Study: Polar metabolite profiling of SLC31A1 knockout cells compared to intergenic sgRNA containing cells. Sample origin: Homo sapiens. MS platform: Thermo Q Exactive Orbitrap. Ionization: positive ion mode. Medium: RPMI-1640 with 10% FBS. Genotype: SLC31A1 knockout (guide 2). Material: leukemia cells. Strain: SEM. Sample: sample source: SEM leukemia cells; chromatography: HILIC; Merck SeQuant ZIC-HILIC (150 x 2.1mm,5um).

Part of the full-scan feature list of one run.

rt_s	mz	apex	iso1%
332	284.069	2.8e5	-
332	373.168	2.2e5	-
332	245.076	2.2e5	-
332	185.056	2.1e5	-
332	283.092	1.4e5	-
334	209.092	2.9e5	-
334	761.585	1.7e5	-
334	132.142	1.7e5	-
334	139.162	1.4e5	-
335	301.048	9.7e5	13
335	180.145	6.4e5	-
335	230.066	5.5e5	13
335	138.122	2.8e5	-
335	381.161	2.2e5	-
335	212.055	1.4e5	-
336	91.107	4.3e5	-
336	87.044	1.7e5	-
336	127.039	1.5e5	-
337	447.972	3.3e5	-
337	370.233	2.5e5	-
337	192.065	1.4e5	-
337	361.169	1.2e5	-
338	137.023	9.6e5	-
338	145.097	4.0e5	-
338	188.092	3.1e5	-
338	132.098	2.9e5	-
338	528.074	2.5e5	-
338	132.106	2.2e5	-
338	535.091	2.1e5	-
338	132.109	1.2e5	-
338	125.082	1.1e5	-
339	271.038	8.9e5	-
339	173.128	5.4e5	-
339	374.144	3.1e5	-
339	352.162	3.1e5	-
339	139.113	3.0e5	-
339	256.081	2.0e5	-
339	158.125	1.9e5	-
339	139.163	1.4e5	-
341	86.060	1.2e6	-
